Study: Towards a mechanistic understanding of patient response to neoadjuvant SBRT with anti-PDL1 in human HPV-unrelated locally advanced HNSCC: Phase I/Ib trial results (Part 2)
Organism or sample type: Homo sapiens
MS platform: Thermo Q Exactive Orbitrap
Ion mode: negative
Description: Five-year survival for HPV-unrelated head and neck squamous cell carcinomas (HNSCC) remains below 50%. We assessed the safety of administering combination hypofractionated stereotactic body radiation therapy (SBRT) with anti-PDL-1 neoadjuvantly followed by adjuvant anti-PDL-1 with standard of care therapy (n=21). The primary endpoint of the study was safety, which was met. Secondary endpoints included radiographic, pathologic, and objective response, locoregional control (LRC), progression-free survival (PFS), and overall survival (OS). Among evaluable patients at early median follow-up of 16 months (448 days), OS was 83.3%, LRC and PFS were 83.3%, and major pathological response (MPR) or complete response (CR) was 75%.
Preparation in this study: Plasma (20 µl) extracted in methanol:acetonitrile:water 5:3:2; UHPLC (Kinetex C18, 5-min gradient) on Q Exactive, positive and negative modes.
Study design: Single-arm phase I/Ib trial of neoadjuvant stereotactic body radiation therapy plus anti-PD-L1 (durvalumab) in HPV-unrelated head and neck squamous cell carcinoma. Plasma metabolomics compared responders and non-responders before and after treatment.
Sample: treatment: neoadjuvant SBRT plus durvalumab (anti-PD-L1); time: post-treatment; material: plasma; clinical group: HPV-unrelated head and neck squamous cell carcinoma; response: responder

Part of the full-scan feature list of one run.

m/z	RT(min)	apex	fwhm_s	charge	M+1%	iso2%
126.008	2.86	1.4e4	11	-	-	-
236.057	2.86	1.2e4	6	-	-	-
305.248	2.86	7.3e4	2	-	-	-
112.986	2.86	1.5e4	3	-	-	-
828.576	2.86	1.3e4	6	-	-	-
226.061	2.86	1.2e4	5	-	-	-
114.008	2.87	6.4e4	4	-	-	-
147.019	2.87	2.2e4	12	-	-	-
172.014	2.87	1.8e4	4	-	-	-
137.009	2.87	1.7e4	16	-	-	-
131.023	2.87	1.6e4	3	-	-	-
212.021	2.87	1.5e4	7	-	-	-
166.025	2.87	1.4e4	11	-	-	-
366.268	2.87	1.4e4	8	-	-	-
198.029	2.87	1.3e4	5	-	-	-
186.030	2.87	1.2e4	3	-	-	-
284.267	2.87	1.2e4	6	-	-	-
127.016	2.88	1.5e4	4	-	-	-
869.610	2.89	1.4e4	6	-	-	-
189.060	2.89	1.1e4	3	-	-	-
267.233	2.90	1.6e5	3	1	16	-
110.023	2.90	1.4e4	4	-	-	-
117.032	2.90	1.3e4	3	-	-	-
104.000	2.91	1.8e4	11	-	-	-
152.009	2.91	1.6e4	17	-	-	-
114.018	2.91	1.5e4	3	-	-	-
178.049	2.91	1.4e4	5	-	-	-
377.288	2.91	1.3e4	3	-	-	-
209.046	2.91	1.2e4	4	-	-	-
826.560	2.92	2.3e4	11	-	-	-
194.021	2.92	1.4e4	6	-	-	-
111.055	2.92	1.3e4	3	-	-	-
131.023	2.92	1.2e4	4	-	-	-
841.579	2.93	2.2e4	14	-	-	-
179.022	2.93	1.9e4	8	-	-	-
191.020	2.96	1.4e4	9	-	-	-
103.016	2.96	2.0e5	2	-	-	-
114.008	2.96	7.8e4	5	-	-	-
112.986	2.96	1.9e4	8	-	-	-
110.043	2.96	1.7e4	3	-	-	-
110.023	2.96	1.7e4	4	-	-	-
164.057	2.96	1.6e4	5	-	-	-
122.071	2.96	1.5e4	7	-	-	-
88.005	2.96	1.3e4	5	-	-	-
170.071	2.96	1.3e4	6	-	-	-
168.019	2.98	1.8e4	4	-	-	-
255.064	2.98	1.7e4	6	-	-	-
114.018	2.99	2.1e4	4	-	-	-
247.048	2.99	2.1e4	7	-	-	-
268.059	2.99	2.0e4	8	-	-	-
238.073	2.99	1.9e4	6	-	-	-
137.009	2.99	1.9e4	4	-	-	-
92.013	2.99	1.9e4	22	-	-	-
192.052	2.99	1.9e4	10	-	-	-
126.008	2.99	1.9e4	8	-	-	-
188.045	2.99	1.8e4	19	-	-	-
186.030	2.99	1.8e4	7	-	-	-
211.049	2.99	1.7e4	5	-	-	-
117.032	2.99	1.6e4	8	-	-	-
175.049	2.99	1.6e4	4	-	-	-
226.060	2.99	1.5e4	3	-	-	-
181.015	2.99	1.4e4	3	-	-	-
278.115	3.00	1.8e4	4	-	-	-
160.910	3.00	1.7e4	6	-	-	-
180.018	3.00	1.4e4	7	-	-	-
127.016	3.01	2.1e4	8	-	-	-
236.032	3.01	1.4e4	3	-	-	-
172.014	3.03	1.8e4	4	-	-	-
96.031	3.05	2.2e4	16	-	-	-
151.014	3.05	1.4e4	3	-	-	-
840.576	3.05	4.9e4	18	1	49	-
311.295	3.05	4.2e4	4	-	-	-
172.070	3.05	3.0e4	25	-	-	-
365.342	3.05	2.7e4	5	-	-	-
284.268	3.05	2.2e4	4	-	-	-
213.041	3.05	2.2e4	15	-	-	-
122.022	3.05	1.9e4	2	-	-	-
215.104	3.05	1.8e4	4	-	-	-
124.027	3.05	1.7e4	3	-	-	-
186.053	3.05	1.6e4	10	-	-	-
199.081	3.05	1.5e4	3	-	-	-
274.085	3.05	1.5e4	3	-	-	-
164.082	3.06	2.0e4	3	-	-	-
279.111	3.08	2.0e4	17	-	-	-
172.014	3.08	2.0e4	1	-	-	-
191.093	3.08	1.6e4	2	-	-	-
351.220	3.09	1.6e5	2	-	-	-
301.238	3.09	1.1e5	2	-	-	-
417.340	3.09	3.7e4	3	-	-	-
159.041	3.10	3.6e4	45	-	-	-
196.026	3.11	8.2e4	50	-	-	-
222.041	3.11	5.3e4	39	-	-	-
127.016	3.11	3.3e4	5	-	-	-
157.027	3.11	3.0e4	5	-	-	-
230.068	3.11	3.0e4	12	-	-	-
278.079	3.11	2.8e4	10	-	-	-
226.060	3.11	2.7e4	3	-	-	-
136.998	3.11	2.5e4	3	-	-	-
181.015	3.11	2.3e4	3	-	-	-
125.054	3.11	2.0e4	9	-	-	-
537.488	3.12	3.7e4	2	-	-	-
164.057	3.12	2.3e4	9	-	-	-
178.036	3.12	2.0e4	5	-	-	-
134.893	3.13	1.4e5	3	-	-	-
136.890	3.13	3.9e4	6	-	-	-
377.236	3.14	1.5e5	2	1	20	-
327.254	3.14	1.4e5	2	1	23	-
317.225	3.14	1.2e5	3	-	-	-
197.021	3.14	5.0e4	40	-	-	-
208.026	3.14	4.5e4	34	-	-	-
195.030	3.14	4.2e4	38	-	-	-
127.015	3.14	3.8e4	6	-	-	-
400.296	3.14	3.8e4	1	-	-	-
236.057	3.14	3.6e4	10	-	-	-
168.019	3.14	3.6e4	39	-	-	-
147.006	3.14	3.5e4	40	-	-	-
319.222	3.14	3.3e4	2	-	-	-
249.053	3.14	3.2e4	42	-	-	-
198.065	3.14	3.1e4	6	-	-	-
279.075	3.14	2.9e4	8	-	-	-
209.046	3.14	2.7e4	7	-	-	-
443.355	3.14	2.7e4	1	-	-	-
268.059	3.14	2.6e4	5	-	-	-
214.048	3.14	2.6e4	4	-	-	-
231.042	3.14	2.6e4	2	-	-	-
237.064	3.14	2.5e4	4	-	-	-
186.053	3.14	2.4e4	4	-	-	-
170.071	3.14	2.2e4	9	-	-	-
103.029	3.14	2.0e4	3	-	-	-
278.116	3.14	1.9e4	2	-	-	-
148.070	3.14	1.9e4	12	-	-	-
198.029	3.14	2.4e4	31	-	-	-
211.049	3.14	2.2e4	10	-	-	-
247.048	3.15	2.6e4	11	-	-	-
121.028	3.15	2.4e4	3	-	-	-
129.045	3.16	2.4e4	3	-	-	-
124.998	3.17	3.5e4	16	-	-	-
192.052	3.17	2.6e4	5	-	-	-
215.057	3.17	2.6e4	5	-	-	-
291.075	3.17	2.5e4	6	-	-	-
223.037	3.18	8.4e4	40	-	-	-
168.043	3.18	7.2e4	39	-	-	-
234.053	3.18	6.9e4	43	-	-	-
170.035	3.18	5.6e4	39	-	-	-
220.062	3.18	4.3e4	38	-	-	-
261.064	3.18	3.5e4	40	-	-	-
196.037	3.18	3.1e4	39	-	-	-
193.051	3.18	2.6e4	10	-	-	-
193.039	3.18	2.4e4	5	-	-	-
238.073	3.18	2.3e4	3	-	-	-
188.045	3.18	2.1e4	4	-	-	-
88.005	3.18	1.8e4	4	-	-	-
174.049	3.19	3.7e4	13	-	-	-
157.027	3.19	2.8e4	7	-	-	-
173.070	3.19	2.1e4	4	-	-	-
180.018	3.19	2.0e4	3	-	-	-
307.264	3.20	1.8e5	2	-	-	-
194.021	3.20	3.0e4	17	-	-	-
226.060	3.20	2.4e4	4	-	-	-
170.071	3.20	2.4e4	2	-	-	-
277.059	3.20	2.2e4	5	-	-	-
254.043	3.20	1.8e4	3	-	-	-
149.034	3.21	3.3e4	40	-	-	-
191.093	3.21	2.0e4	3	-	-	-
181.026	3.22	7.7e4	39	-	-	-
142.022	3.22	6.8e4	46	-	-	-
241.047	3.22	4.2e4	39	-	-	-
195.067	3.22	4.1e4	41	-	-	-
155.001	3.22	3.1e4	38	-	-	-
172.069	3.22	2.6e4	2	-	-	-
224.045	3.22	2.4e4	3	-	-	-
235.061	3.22	2.3e4	3	-	-	-
191.020	3.22	1.9e4	3	-	-	-
124.027	3.22	1.8e4	4	-	-	-
265.148	3.23	3.2e4	12	-	-	-
83.000	3.23	1.9e4	3	-	-	-
103.002	3.23	1.9e4	5	-	-	-
166.025	3.23	1.8e4	2	-	-	-
209.021	3.24	4.7e4	38	-	-	-
127.016	3.24	2.6e4	6	-	-	-
197.069	3.25	2.4e4	8	-	-	-
278.116	3.25	2.3e4	19	-	-	-
163.061	3.26	2.0e5	47	-	-	-
533.406	3.26	1.5e5	5	1	32	-
283.264	3.26	1.2e5	8	-	-	-
365.264	3.26	9.8e4	17	1	23	-
227.104	3.26	6.4e4	39	-	-	-
84.008	3.26	6.3e4	37	-	-	-
115.014	3.26	5.7e4	37	-	-	-
109.022	3.26	5.1e4	11	-	-	-
229.084	3.26	4.9e4	38	-	-	-
165.077	3.26	4.5e4	20	-	-	-
178.061	3.26	4.2e4	38	-	-	-
75.007	3.26	4.1e4	40	-	-	-
251.105	3.26	3.7e4	27	-	-	-
112.986	3.26	3.2e4	8	-	-	-
204.088	3.26	3.1e4	23	-	-	-
139.014	3.26	2.8e4	3	-	-	-
160.910	3.26	2.8e4	14	-	-	-
137.009	3.26	2.7e4	24	-	-	-
149.082	3.26	2.5e4	9	-	-	-
114.018	3.26	2.3e4	10	-	-	-
141.029	3.26	2.3e4	3	-	-	-
106.003	3.27	2.0e5	30	-	-	-
138.030	3.27	2.0e5	36	-	-	-
184.025	3.27	2.0e5	46	-	-	-
121.014	3.27	1.9e5	38	-	-	-
158.035	3.27	1.9e5	46	-	-	-
132.030	3.27	1.8e5	40	-	-	-
157.014	3.27	1.8e5	47	-	-	-
162.041	3.27	1.5e5	36	-	-	-
185.057	3.27	1.5e5	40	-	-	-
150.030	3.27	1.5e5	38	-	-	-
160.062	3.27	1.5e5	37	-	-	-
146.022	3.27	1.5e5	37	-	-	-
175.025	3.27	1.5e5	45	-	-	-
131.011	3.27	1.5e5	38	-	-	-
123.019	3.27	1.4e5	37	-	-	-
183.030	3.27	1.4e5	39	-	-	-
114.008	3.27	1.4e5	12	-	-	-
79.029	3.27	1.4e5	37	-	-	-
199.037	3.27	1.4e5	47	-	-	-
111.019	3.27	1.3e5	37	-	-	-
171.041	3.27	1.3e5	40	-	-	-
128.024	3.27	1.3e5	37	-	-	-
165.041	3.27	1.3e5	37	-	-	-
187.062	3.27	1.1e5	45	-	-	-
161.009	3.27	1.1e5	40	-	-	-
135.019	3.27	1.0e5	37	-	-	-
148.033	3.27	1.0e5	44	-	-	-
177.041	3.27	1.0e5	38	-	-	-
96.008	3.27	1.0e5	13	-	-	-
210.041	3.27	9.1e4	35	-	-	-
129.019	3.27	9.0e4	37	-	-	-
121.022	3.27	8.5e4	42	-	-	-
189.041	3.27	8.5e4	38	-	-	-
201.052	3.27	8.0e4	43	-	-	-
148.062	3.27	7.7e4	39	-	-	-
80.024	3.27	7.4e4	40	-	-	-
158.022	3.27	7.4e4	34	-	-	-
115.029	3.27	7.2e4	38	-	-	-
94.040	3.27	6.9e4	37	-	-	-
137.034	3.27	6.3e4	37	-	-	-
187.025	3.27	6.2e4	42	-	-	-
100.014	3.27	5.7e4	14	-	-	-
156.019	3.27	5.6e4	39	-	-	-
105.019	3.27	5.4e4	36	-	-	-
174.030	3.27	5.4e4	39	-	-	-
200.021	3.27	5.3e4	25	-	-	-
170.022	3.27	5.3e4	37	-	-	-
199.062	3.27	5.3e4	46	-	-	-
176.020	3.27	5.2e4	37	-	-	-
519.390	3.27	5.0e4	9	-	-	-
191.056	3.27	4.9e4	46	-	-	-
840.575	3.27	4.8e4	7	-	-	-
311.168	3.27	4.8e4	14	-	-	-
179.056	3.27	4.5e4	38	-	-	-
509.361	3.27	4.3e4	6	-	-	-
262.084	3.27	4.2e4	40	-	-	-
85.003	3.27	4.1e4	36	-	-	-
325.184	3.27	4.0e4	9	-	-	-
199.025	3.27	3.8e4	40	-	-	-
818.591	3.27	3.7e4	6	-	-	-
176.045	3.27	3.7e4	42	-	-	-
109.014	3.27	3.6e4	29	-	-	-
99.990	3.27	3.5e4	36	-	-	-
226.036	3.27	3.5e4	23	-	-	-
276.100	3.27	3.3e4	23	-	-	-
147.019	3.27	3.2e4	20	-	-	-
174.066	3.27	3.2e4	39	-	-	-
844.606	3.27	3.0e4	9	-	-	-
213.041	3.27	2.9e4	34	-	-	-
88.005	3.27	2.7e4	6	-	-	-
198.065	3.27	2.7e4	22	-	-	-
100.003	3.27	2.6e4	10	-	-	-
265.095	3.27	2.4e4	9	-	-	-
176.093	3.27	2.4e4	3	-	-	-
166.040	3.27	2.3e4	3	-	-	-
179.020	3.27	2.3e4	4	-	-	-
185.046	3.27	1.4e5	46	-	-	-
148.025	3.27	1.4e5	40	-	-	-
104.011	3.27	1.1e5	11	-	-	-
160.014	3.27	9.3e4	47	-	-	-
185.033	3.27	7.2e4	42	-	-	-
188.020	3.27	6.8e4	38	-	-	-
139.025	3.27	5.7e4	11	-	-	-
182.010	3.27	5.5e4	41	-	-	-
264.100	3.27	5.1e4	40	-	-	-
140.012	3.27	4.9e4	33	-	-	-
148.001	3.27	4.9e4	33	-	-	-
127.016	3.27	3.7e4	3	-	-	-
162.049	3.27	3.6e4	38	-	-	-
279.111	3.27	3.1e4	11	-	-	-
192.052	3.27	3.1e4	4	-	-	-
126.008	3.27	3.1e4	21	-	-	-
218.068	3.27	2.9e4	32	-	-	-
228.063	3.27	2.8e4	18	-	-	-
189.060	3.27	2.6e4	4	-	-	-
164.057	3.27	2.3e4	6	-	-	-
367.261	3.28	3.6e4	17	-	-	-
243.100	3.28	3.2e4	14	-	-	-
268.095	3.28	2.4e4	4	-	-	-
170.071	3.28	2.0e4	7	-	-	-
226.048	3.29	3.7e4	42	-	-	-
124.027	3.29	2.3e4	2	-	-	-
131.023	3.29	2.3e4	3	-	-	-
148.070	3.29	2.6e4	8	-	-	-
82.016	3.30	1.4e5	36	-	-	-
105.032	3.30	1.3e5	37	-	-	-
119.047	3.30	1.2e5	39	-	-	-
79.016	3.30	1.1e5	13	-	-	-
106.016	3.30	1.0e5	29	-	-	-
67.029	3.30	9.8e4	37	-	-	-
121.003	3.30	8.1e4	38	-	-	-
109.998	3.30	7.0e4	4	-	-	-
107.995	3.30	5.5e4	12	-	-	-
137.022	3.30	4.4e4	30	-	-	-
165.004	3.30	4.4e4	16	-	-	-
112.998	3.30	4.1e4	40	-	-	-
157.027	3.30	3.8e4	10	-	-	-
134.046	3.30	3.4e4	40	-	-	-
109.027	3.30	3.4e4	16	-	-	-
209.046	3.30	2.8e4	8	-	-	-
103.029	3.30	2.6e4	8	-	-	-
171.054	3.30	6.4e4	38	-	-	-
167.020	3.30	4.2e4	35	-	-	-
159.049	3.30	3.8e4	38	-	-	-
162.053	3.30	2.8e4	19	-	-	-
178.036	3.30	2.3e4	7	-	-	-
121.028	3.31	8.9e4	6	-	-	-
365.218	3.31	4.0e4	15	-	-	-
150.017	3.32	3.4e4	37	-	-	-
268.059	3.32	1.9e4	3	-	-	-
141.029	3.32	2.4e4	7	-	-	-
193.026	3.33	1.1e5	47	-	-	-
192.031	3.33	8.4e4	38	-	-	-
215.068	3.33	7.4e4	42	-	-	-
206.046	3.33	6.7e4	47	-	-	-
196.050	3.33	6.0e4	40	-	-	-
157.038	3.33	4.5e4	37	-	-	-
264.064	3.33	4.4e4	35	-	-	-
157.034	3.33	4.4e4	39	-	-	-
132.043	3.33	4.0e4	35	-	-	-
232.037	3.33	3.5e4	39	-	-	-
189.028	3.33	3.3e4	26	-	-	-
134.018	3.33	3.3e4	35	-	-	-
184.038	3.33	3.1e4	47	-	-	-
251.080	3.33	2.6e4	2	-	-	-
180.018	3.33	2.5e4	6	-	-	-
238.073	3.33	2.3e4	6	-	-	-
221.057	3.33	1.4e5	40	-	-	-
222.053	3.33	1.1e5	35	-	-	-
236.069	3.33	1.1e5	40	-	-	-
145.038	3.33	8.4e4	45	-	-	-
185.065	3.33	4.2e4	39	-	-	-
251.068	3.33	4.2e4	40	-	-	-
169.034	3.33	4.2e4	39	-	-	-
208.050	3.33	4.1e4	39	-	-	-
179.023	3.33	4.0e4	37	-	-	-
193.051	3.33	3.1e4	13	-	-	-
277.059	3.33	2.8e4	5	-	-	-
203.068	3.33	2.7e4	17	-	-	-
127.016	3.33	2.4e4	3	-	-	-
289.095	3.33	2.3e4	6	-	-	-
214.060	3.33	2.1e4	6	-	-	-
237.064	3.34	2.0e4	2	-	-	-
169.026	3.36	9.6e4	40	-	-	-
194.021	3.36	3.1e4	7	-	-	-
211.049	3.36	2.9e4	10	-	-	-
235.048	3.36	2.4e4	3	-	-	-
262.048	3.36	2.2e4	5	-	-	-
223.061	3.36	1.7e4	2	-	-	-
236.032	3.37	2.2e4	5	-	-	-
212.021	3.37	2.0e4	3	-	-	-
209.057	3.38	2.0e5	47	-	-	-
246.053	3.38	4.5e4	35	-	-	-
193.039	3.38	3.7e4	23	-	-	-
231.042	3.38	2.2e4	6	-	-	-
117.044	3.39	3.8e4	37	-	-	-
94.028	3.39	2.9e4	11	-	-	-
166.040	3.39	2.2e4	3	-	-	-
122.054	3.39	2.1e4	5	-	-	-
158.911	3.39	2.0e4	6	-	-	-
205.026	3.39	1.9e4	4	-	-	-
211.073	3.39	1.9e5	46	-	-	-
158.010	3.39	1.5e5	47	-	-	-
134.893	3.39	1.1e5	2	-	-	-
183.054	3.39	1.0e5	39	-	-	-
162.030	3.39	9.8e4	46	-	-	-
108.055	3.39	7.7e4	38	-	-	-
237.053	3.39	7.3e4	40	-	-	-
148.038	3.39	6.6e4	37	-	-	-
216.052	3.39	6.5e4	39	-	-	-
173.057	3.39	6.4e4	38	-	-	-
208.037	3.39	6.0e4	35	-	-	-
96.019	3.39	5.7e4	12	-	-	-
152.045	3.39	4.6e4	40	-	-	-
122.011	3.39	4.4e4	27	-	-	-
125.017	3.39	3.8e4	38	-	-	-
198.053	3.39	3.6e4	39	-	-	-
